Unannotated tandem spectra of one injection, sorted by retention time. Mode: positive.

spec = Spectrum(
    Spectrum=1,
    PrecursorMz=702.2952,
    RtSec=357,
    mz=[184.073, 185.075, 445.127, 685.558],
    RelativeIntensity=[100, 20, 8, 3]
)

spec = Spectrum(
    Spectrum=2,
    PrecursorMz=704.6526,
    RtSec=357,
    mz=[86.098, 125.000, 184.073, 185.076, 686.566, 702.317],
    RelativeIntensity=[3, 7, 100, 42, 10, 7]
)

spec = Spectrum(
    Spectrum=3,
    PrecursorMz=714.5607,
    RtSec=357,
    mz=[125.001, 146.986, 184.073, 185.078, 265.269, 502.500, 542.491, 573.495, 666.482, 703.572, 704.270, 704.555, 704.576, 714.555],
    RelativeIntensity=[2, 1, 42, 3, 1, 3, 24, 5, 36, 100, 1, 1, 1, 16]
)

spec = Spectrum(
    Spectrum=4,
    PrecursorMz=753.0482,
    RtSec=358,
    mz=[124.998, 146.980, 184.072, 520.514, 524.313, 542.487, 597.469, 619.475, 666.480, 666.503, 703.571, 725.558, 743.457, 753.051],
    RelativeIntensity=[1, 2, 36, 1, 2, 22, 2, 17, 23, 9, 76, 100, 17, 13]
)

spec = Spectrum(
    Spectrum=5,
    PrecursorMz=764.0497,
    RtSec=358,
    mz=[184.070, 185.075, 542.489, 666.466, 703.588, 704.570, 704.590, 705.579, 706.590, 725.552, 730.536, 734.052, 743.445, 764.045],
    RelativeIntensity=[29, 15, 8, 7, 9, 7, 5, 100, 5, 38, 6, 15, 6, 25]
)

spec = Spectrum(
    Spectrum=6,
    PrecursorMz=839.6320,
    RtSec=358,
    mz=[184.073, 185.076, 780.551, 781.554],
    RelativeIntensity=[12, 2, 8, 100]
)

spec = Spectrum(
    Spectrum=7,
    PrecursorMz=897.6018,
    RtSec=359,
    mz=[184.073, 703.573, 897.602],
    RelativeIntensity=[19, 100, 16]
)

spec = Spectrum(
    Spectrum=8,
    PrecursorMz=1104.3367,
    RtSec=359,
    mz=[184.073, 666.486, 701.282, 703.572, 704.558, 704.590, 725.554, 726.557, 743.453, 780.539, 780.586, 802.540, 803.543, 1104.338],
    RelativeIntensity=[14, 10, 2, 91, 2, 7, 100, 6, 2, 13, 6, 25, 6, 38]
)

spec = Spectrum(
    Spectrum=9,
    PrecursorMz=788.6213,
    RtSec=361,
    mz=[184.073, 603.532, 647.499, 730.538, 770.615, 780.549, 786.102, 788.621],
    RelativeIntensity=[24, 8, 6, 4, 1, 7, 1, 100]
)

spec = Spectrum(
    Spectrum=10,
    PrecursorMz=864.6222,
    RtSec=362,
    mz=[184.074, 806.567, 864.620],
    RelativeIntensity=[11, 100, 18]
)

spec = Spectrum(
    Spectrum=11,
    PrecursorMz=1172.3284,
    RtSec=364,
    mz=[184.072, 756.550, 757.544, 780.552, 781.554, 781.575, 782.566, 783.557, 783.596, 784.579, 804.553, 806.572, 808.577, 1172.318],
    RelativeIntensity=[13, 21, 6, 82, 27, 18, 86, 19, 13, 14, 10, 19, 5, 100]
)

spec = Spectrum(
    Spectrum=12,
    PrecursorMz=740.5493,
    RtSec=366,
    mz=[125.001, 184.074, 597.486, 598.499, 599.498, 729.608, 740.554],
    RelativeIntensity=[1, 19, 1, 1, 17, 1, 100]
)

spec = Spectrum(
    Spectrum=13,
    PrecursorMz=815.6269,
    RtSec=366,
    mz=[184.074, 185.077, 630.545, 674.522, 756.554, 757.554, 802.533, 806.568, 807.567],
    RelativeIntensity=[17, 2, 1, 2, 7, 100, 2, 4, 3]
)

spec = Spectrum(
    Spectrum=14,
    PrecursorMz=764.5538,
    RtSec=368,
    mz=[184.074, 337.276, 339.288, 579.537, 623.502, 666.477, 667.496, 705.579, 706.535, 725.561, 726.552, 726.578, 743.471, 764.548],
    RelativeIntensity=[19, 1, 3, 2, 40, 1, 1, 1, 48, 3, 2, 1, 1, 100]
)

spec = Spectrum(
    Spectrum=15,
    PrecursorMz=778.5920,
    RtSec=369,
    mz=[146.982, 184.074, 185.077, 573.487, 595.467, 692.495, 719.459, 751.571, 752.571],
    RelativeIntensity=[8, 27, 4, 20, 87, 4, 100, 10, 7]
)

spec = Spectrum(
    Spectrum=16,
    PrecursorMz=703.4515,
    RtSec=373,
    mz=[86.098, 125.000, 184.074, 685.563, 701.313, 703.452],
    RelativeIntensity=[1, 2, 100, 4, 2, 35]
)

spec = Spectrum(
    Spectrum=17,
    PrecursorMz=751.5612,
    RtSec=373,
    mz=[184.073, 546.525, 568.507, 692.498, 703.556, 751.569],
    RelativeIntensity=[1, 1, 17, 23, 1, 100]
)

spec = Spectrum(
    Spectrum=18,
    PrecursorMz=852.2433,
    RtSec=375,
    mz=[184.074, 341.020, 355.070, 356.072, 357.068, 371.102, 372.107, 373.103, 445.124, 446.125, 447.122, 794.566, 817.213, 852.245],
    RelativeIntensity=[10, 6, 18, 8, 16, 13, 8, 9, 6, 7, 9, 53, 12, 100]
)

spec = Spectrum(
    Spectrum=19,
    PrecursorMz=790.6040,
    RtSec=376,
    mz=[184.073, 369.350, 404.385, 605.561, 649.515, 732.552, 756.547, 757.557, 782.562],
    RelativeIntensity=[34, 6, 2, 1, 8, 100, 5, 4, 2]
)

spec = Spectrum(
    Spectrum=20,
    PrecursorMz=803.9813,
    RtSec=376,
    mz=[125.001, 184.073, 185.076, 503.320, 621.504, 745.530, 745.553, 766.558, 780.549, 781.557, 782.566, 783.569, 784.575, 801.052],
    RelativeIntensity=[2, 81, 10, 3, 2, 2, 8, 2, 2, 6, 84, 100, 25, 4]
)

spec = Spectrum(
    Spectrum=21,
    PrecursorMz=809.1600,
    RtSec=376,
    mz=[86.098, 125.001, 184.074, 185.076, 186.078, 794.567, 805.975, 806.564, 807.579],
    RelativeIntensity=[2, 4, 100, 28, 13, 5, 2, 5, 2]
)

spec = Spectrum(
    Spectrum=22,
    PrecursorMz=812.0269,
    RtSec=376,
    mz=[184.073, 185.075, 186.078, 341.313, 627.522, 782.568, 783.571, 794.558, 795.581, 800.575, 806.531, 806.585, 807.554, 807.579],
    RelativeIntensity=[100, 34, 20, 16, 37, 29, 17, 32, 44, 36, 15, 16, 17, 20]
)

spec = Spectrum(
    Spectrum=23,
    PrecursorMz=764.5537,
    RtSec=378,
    mz=[125.001, 184.075, 313.275, 327.291, 340.287, 480.346, 524.313, 579.535, 623.504, 762.104, 764.551],
    RelativeIntensity=[1, 33, 1, 1, 1, 1, 2, 49, 63, 2, 100]
)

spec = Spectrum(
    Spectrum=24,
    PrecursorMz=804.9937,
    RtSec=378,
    mz=[184.074, 185.075, 579.537, 599.507, 621.485, 622.481, 623.504, 745.472, 746.475, 782.570, 783.570, 784.574, 785.578, 786.575],
    RelativeIntensity=[67, 12, 9, 9, 98, 10, 13, 100, 13, 37, 59, 75, 32, 15]
)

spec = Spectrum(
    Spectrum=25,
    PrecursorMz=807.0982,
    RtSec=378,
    mz=[86.099, 125.001, 184.074, 185.077, 496.340, 803.974, 804.984],
    RelativeIntensity=[3, 5, 100, 7, 1, 3, 2]
)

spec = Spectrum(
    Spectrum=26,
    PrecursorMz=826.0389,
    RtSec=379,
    mz=[184.075, 478.330, 479.330, 550.305, 550.343, 642.598, 766.572, 767.572, 767.602, 768.604, 782.564, 783.588, 822.983, 826.039],
    RelativeIntensity=[22, 10, 5, 10, 6, 6, 13, 64, 18, 7, 18, 5, 7, 100]
)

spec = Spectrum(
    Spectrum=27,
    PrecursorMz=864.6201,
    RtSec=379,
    mz=[184.074, 806.568, 864.618],
    RelativeIntensity=[11, 100, 16]
)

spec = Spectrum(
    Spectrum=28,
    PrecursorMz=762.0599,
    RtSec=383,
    mz=[86.098, 125.000, 184.073, 185.076, 186.078, 187.082, 758.574],
    RelativeIntensity=[2, 4, 100, 40, 33, 5, 2]
)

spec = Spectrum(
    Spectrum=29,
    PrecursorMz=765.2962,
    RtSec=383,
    mz=[184.073, 185.077, 579.533, 580.537, 623.501, 623.538, 624.504, 759.566],
    RelativeIntensity=[21, 3, 8, 26, 12, 1, 100, 1]
)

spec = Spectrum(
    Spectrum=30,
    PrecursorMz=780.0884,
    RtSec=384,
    mz=[124.999, 146.982, 184.074, 185.077, 575.500, 579.536, 597.486, 721.472, 758.570, 759.573, 760.575, 761.566],
    RelativeIntensity=[1, 1, 68, 8, 4, 3, 15, 20, 63, 100, 47, 2]
)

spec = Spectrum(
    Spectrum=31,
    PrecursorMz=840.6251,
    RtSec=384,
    mz=[184.074, 655.565, 782.569, 840.616],
    RelativeIntensity=[15, 1, 100, 21]
)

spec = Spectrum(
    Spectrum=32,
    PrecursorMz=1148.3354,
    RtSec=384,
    mz=[184.075, 597.486, 721.481, 758.566, 759.574, 780.550, 781.557, 1148.340],
    RelativeIntensity=[5, 2, 10, 77, 7, 100, 7, 23]
)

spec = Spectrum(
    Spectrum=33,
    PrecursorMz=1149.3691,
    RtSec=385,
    mz=[184.074, 721.487, 758.569, 759.571, 760.570, 780.550, 781.552, 782.569, 783.569],
    RelativeIntensity=[8, 2, 100, 18, 3, 19, 20, 52, 4]
)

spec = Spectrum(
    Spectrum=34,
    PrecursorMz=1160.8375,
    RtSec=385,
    mz=[184.074, 721.467, 745.458, 758.566, 759.568, 780.550, 781.552, 782.563, 783.563, 783.595, 804.551, 805.552, 806.552, 1160.841],
    RelativeIntensity=[20, 13, 5, 81, 33, 100, 53, 43, 17, 8, 47, 27, 7, 52]
)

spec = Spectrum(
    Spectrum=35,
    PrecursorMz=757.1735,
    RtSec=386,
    mz=[124.996, 184.073, 185.075, 732.541, 732.582, 733.518, 755.134, 755.498, 755.544],
    RelativeIntensity=[2, 100, 6, 5, 1, 3, 1, 2, 3]
)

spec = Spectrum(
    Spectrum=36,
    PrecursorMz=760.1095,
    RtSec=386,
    mz=[86.098, 125.000, 166.063, 184.073, 185.076, 186.078, 497.340, 757.134, 758.132],
    RelativeIntensity=[3, 7, 1, 100, 33, 6, 1, 3, 2]
)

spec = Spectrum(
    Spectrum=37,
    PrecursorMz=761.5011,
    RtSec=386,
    mz=[125.000, 184.074, 185.076, 186.078, 187.081, 759.138],
    RelativeIntensity=[3, 100, 46, 34, 4, 5]
)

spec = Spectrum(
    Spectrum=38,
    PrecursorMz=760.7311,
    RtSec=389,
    mz=[86.098, 125.000, 184.074, 185.076, 186.078, 497.343, 498.347, 577.509, 758.132],
    RelativeIntensity=[3, 7, 100, 58, 32, 2, 2, 1, 14]
)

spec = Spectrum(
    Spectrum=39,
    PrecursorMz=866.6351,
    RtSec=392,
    mz=[184.073, 808.583, 866.633],
    RelativeIntensity=[11, 100, 19]
)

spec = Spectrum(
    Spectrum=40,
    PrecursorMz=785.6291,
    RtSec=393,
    mz=[86.098, 125.000, 184.073, 185.076, 522.351, 523.358, 602.523, 783.066],
    RelativeIntensity=[3, 8, 100, 42, 3, 3, 2, 17]
)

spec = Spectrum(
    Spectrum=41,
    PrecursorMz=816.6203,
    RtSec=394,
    mz=[184.074, 758.567, 816.611],
    RelativeIntensity=[15, 100, 22]
)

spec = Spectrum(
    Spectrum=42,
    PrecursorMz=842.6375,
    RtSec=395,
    mz=[184.074, 784.583, 842.634],
    RelativeIntensity=[12, 100, 15]
)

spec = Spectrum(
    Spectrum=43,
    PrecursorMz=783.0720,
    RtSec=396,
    mz=[86.098, 125.001, 184.074, 185.078, 723.471, 747.491, 748.498, 758.571, 759.573, 780.554, 781.554, 783.065],
    RelativeIntensity=[2, 3, 100, 4, 1, 2, 1, 12, 7, 10, 8, 4]
)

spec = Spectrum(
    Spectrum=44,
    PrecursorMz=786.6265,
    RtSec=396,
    mz=[86.098, 125.000, 184.074, 185.077, 186.078, 784.072],
    RelativeIntensity=[2, 4, 100, 49, 21, 9]
)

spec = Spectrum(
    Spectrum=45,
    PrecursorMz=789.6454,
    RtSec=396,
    mz=[184.074, 185.078, 186.078, 187.086, 648.560, 730.485, 731.608, 758.574, 759.572, 760.590, 769.538, 772.581, 785.584, 786.591],
    RelativeIntensity=[59, 12, 11, 4, 9, 6, 100, 7, 10, 4, 5, 3, 7, 16]
)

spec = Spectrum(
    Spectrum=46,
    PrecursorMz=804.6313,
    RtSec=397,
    mz=[184.074, 185.078, 599.497, 621.484, 745.476, 746.568, 758.565, 758.588, 759.576, 782.570, 783.572, 784.585, 785.588, 786.596],
    RelativeIntensity=[72, 2, 4, 26, 24, 67, 3, 2, 3, 45, 34, 100, 21, 2]
)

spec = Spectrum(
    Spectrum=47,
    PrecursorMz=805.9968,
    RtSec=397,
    mz=[125.000, 184.074, 185.078, 623.498, 747.493, 747.571, 758.568, 759.572, 784.584, 785.587, 786.591],
    RelativeIntensity=[1, 59, 5, 4, 6, 3, 1, 1, 86, 100, 29]
)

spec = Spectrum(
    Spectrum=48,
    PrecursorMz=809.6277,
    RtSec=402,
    mz=[86.098, 125.000, 184.073, 185.076, 525.374, 806.988],
    RelativeIntensity=[2, 6, 100, 37, 2, 14]
)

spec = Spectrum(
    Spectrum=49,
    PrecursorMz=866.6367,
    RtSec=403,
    mz=[184.074, 808.583, 866.636],
    RelativeIntensity=[10, 100, 15]
)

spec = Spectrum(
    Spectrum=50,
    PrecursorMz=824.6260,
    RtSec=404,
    mz=[184.074, 766.573, 824.616],
    RelativeIntensity=[17, 100, 42]
)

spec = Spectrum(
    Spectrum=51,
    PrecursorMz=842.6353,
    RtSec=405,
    mz=[184.074, 784.584, 842.631],
    RelativeIntensity=[12, 100, 21]
)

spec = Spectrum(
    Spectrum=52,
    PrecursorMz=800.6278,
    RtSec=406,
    mz=[184.073, 742.572, 800.620],
    RelativeIntensity=[17, 100, 24]
)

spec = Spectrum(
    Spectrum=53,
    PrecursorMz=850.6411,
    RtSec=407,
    mz=[184.074, 792.589, 850.638],
    RelativeIntensity=[12, 100, 19]
)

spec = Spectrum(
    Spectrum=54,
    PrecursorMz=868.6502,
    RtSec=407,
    mz=[184.073, 809.580, 810.598, 868.646],
    RelativeIntensity=[11, 3, 100, 22]
)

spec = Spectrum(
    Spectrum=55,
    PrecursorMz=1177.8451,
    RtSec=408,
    mz=[184.073, 742.578, 760.578, 761.581, 768.585, 769.594, 784.580, 785.589, 792.583, 793.591, 794.603, 810.589, 818.596, 1177.854],
    RelativeIntensity=[27, 21, 46, 20, 100, 54, 26, 22, 39, 27, 17, 33, 13, 82]
)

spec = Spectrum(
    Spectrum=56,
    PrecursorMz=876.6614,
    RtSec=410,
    mz=[184.072, 577.518, 761.590, 779.560, 818.603, 876.656],
    RelativeIntensity=[10, 2, 4, 3, 100, 16]
)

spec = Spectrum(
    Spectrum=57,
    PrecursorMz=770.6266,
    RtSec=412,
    mz=[125.000, 184.073, 185.076, 186.078, 760.583, 761.586, 762.589, 763.591],
    RelativeIntensity=[2, 100, 15, 6, 23, 44, 39, 16]
)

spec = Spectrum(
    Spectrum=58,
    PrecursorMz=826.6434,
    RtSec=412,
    mz=[184.073, 768.587, 826.633],
    RelativeIntensity=[16, 100, 24]
)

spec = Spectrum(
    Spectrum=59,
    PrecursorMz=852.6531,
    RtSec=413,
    mz=[184.073, 794.603, 852.655],
    RelativeIntensity=[12, 100, 15]
)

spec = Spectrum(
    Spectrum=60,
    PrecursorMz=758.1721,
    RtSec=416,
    mz=[125.001, 184.074, 185.077],
    RelativeIntensity=[2, 100, 3]
)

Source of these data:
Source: Homo sapiens
Method: positive mode QTOF
Material: fasted plasma
Clinical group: bipolar disorder (type I)
Dataset: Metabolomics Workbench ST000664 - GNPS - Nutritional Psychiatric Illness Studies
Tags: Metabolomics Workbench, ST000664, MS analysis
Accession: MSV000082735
